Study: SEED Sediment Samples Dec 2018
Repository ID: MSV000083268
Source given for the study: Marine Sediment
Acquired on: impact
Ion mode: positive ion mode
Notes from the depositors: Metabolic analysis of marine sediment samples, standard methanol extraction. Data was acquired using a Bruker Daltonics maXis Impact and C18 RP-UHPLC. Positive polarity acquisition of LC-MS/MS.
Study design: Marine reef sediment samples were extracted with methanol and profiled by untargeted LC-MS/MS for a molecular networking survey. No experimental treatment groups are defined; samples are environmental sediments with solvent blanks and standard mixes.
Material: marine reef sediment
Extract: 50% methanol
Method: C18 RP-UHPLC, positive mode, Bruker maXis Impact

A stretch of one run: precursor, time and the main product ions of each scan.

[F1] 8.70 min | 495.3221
495.3207 100
311.2935 3
226.9522 6
184.8882 3
158.9641 6
128.9527 3
90.9780 4

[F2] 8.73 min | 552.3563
552.3557 100
550.6337 8
337.3072 2
280.8907 2
184.8889 1
90.9757 2

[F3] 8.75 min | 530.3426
530.3438 100
337.3111 2
200.9525 6

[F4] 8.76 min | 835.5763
835.5759 100
833.5603 4
362.9275 1
226.9500 3
158.9629 1

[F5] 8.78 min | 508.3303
508.3273 100
371.1555 4
256.2620 4
184.8891 6

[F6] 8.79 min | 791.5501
791.5496 100
789.5363 6
226.9488 1
200.9526 1

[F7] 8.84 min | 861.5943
861.5916 100
859.5845 1
452.8454 1
394.9005 1
388.8527 1
326.8969 1
256.8954 1
226.9484 3
200.9500 1
158.9628 1

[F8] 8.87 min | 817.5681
817.5642 100
815.5381 1
410.8556 1
378.9147 1
352.9135 1
226.9532 4
218.9218 1
216.9216 2
200.9515 1
158.9638 1

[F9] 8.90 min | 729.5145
729.5137 100
727.4938 1
686.4348 1
685.4397 1
388.8503 1
320.8594 1
226.9489 1
200.9493 1
184.8865 1
158.9622 1

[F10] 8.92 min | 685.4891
685.4875 100
683.4343 1
226.9512 3
218.9198 1
216.9209 2
200.9484 2
158.9617 1
90.9773 1

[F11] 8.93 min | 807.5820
807.5807 100
404.9174 3
336.9271 5
226.9502 10
216.9229 4
200.9509 14
158.9611 4

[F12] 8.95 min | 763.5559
763.5574 100
740.1431 1
730.4860 1
420.8845 1
352.9038 2
226.9509 8
218.9213 2
216.9209 2
200.9514 2
158.9590 1

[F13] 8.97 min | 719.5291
719.5285 100
378.9166 1
310.9285 1
200.9508 1
174.9525 1
158.9599 1

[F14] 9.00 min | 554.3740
554.3717 100
552.8580 33
552.3554 45
551.6298 15
226.9502 11
216.9220 19
184.8895 6
158.9624 21
90.9775 10
80.9479 5

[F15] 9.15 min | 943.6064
943.6072 100
878.0549 7
877.5669 9
362.9283 7
336.9290 25
328.8988 5
226.9496 38
200.9543 17
158.9660 15

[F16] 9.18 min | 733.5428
733.5456 100
731.4863 4
730.9879 5
730.4787 11
394.8849 7
226.9508 20
200.9506 22
158.9649 5
90.9759 8

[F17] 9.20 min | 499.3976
499.3962 100
252.8719 5
226.9494 23
184.8894 13
158.9629 32
90.9766 13

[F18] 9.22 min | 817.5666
817.5656 100
530.8876 1
352.8936 1
226.9503 6
218.9208 1
216.9226 1
200.9534 2
158.9627 4
90.9750 2

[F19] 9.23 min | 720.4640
720.4700 100
378.9190 14
378.8311 7
320.8676 12
310.9276 26
242.9397 9
226.9494 16
200.9520 18
174.9519 15
158.9627 14

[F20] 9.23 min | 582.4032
582.4020 100
320.8633 12
312.8289 6
252.8776 14
216.9221 9
184.8886 16
174.9564 6
90.9757 9

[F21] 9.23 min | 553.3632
551.6333 56
550.6260 100
242.8486 7
226.9489 15
216.9194 18
158.9658 9
90.9759 14

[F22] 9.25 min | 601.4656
601.4658 100
598.9052 8
598.3980 7
328.8931 5
326.8992 7
226.9526 14
216.9233 4
200.9517 53
190.9244 5
158.9637 14

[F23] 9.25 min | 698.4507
698.4510 100
664.9380 4
362.9241 6
294.8651 4
227.2011 4
226.9513 39
200.9499 9
158.9627 15

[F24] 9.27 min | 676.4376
676.4365 100
674.7647 3
404.9134 3
336.9278 6
227.1986 5
226.9492 4
200.9515 35
158.9629 4
128.9520 1
90.9753 2

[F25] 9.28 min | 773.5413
773.5408 100
436.8672 3
430.9116 5
368.8862 7
362.9233 6
252.8744 2
226.9514 27
200.9513 9
158.9635 14
90.9733 2

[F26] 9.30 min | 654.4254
654.4244 100
652.4322 1
320.8624 1
227.1993 3
226.9529 3
216.9213 1
200.9484 2
184.8873 1
158.9610 1

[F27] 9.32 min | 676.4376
676.4403 7
674.7642 5
404.9158 6
336.9247 34
268.9380 5
226.9507 8
216.9221 7
200.9509 100
158.9639 5
90.9760 9

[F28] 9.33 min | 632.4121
632.4105 100
612.0499 1
362.8524 1
294.8627 1
242.8469 1
227.1998 3
226.9520 4
226.8766 1
158.9635 3
90.9756 1

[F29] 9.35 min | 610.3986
610.3979 100
336.9251 1
228.2041 1
227.2011 2
200.9506 11
158.9621 1
90.9770 1

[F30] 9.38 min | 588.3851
588.3842 100
252.8763 1
227.1997 2
200.9531 1
184.8851 1
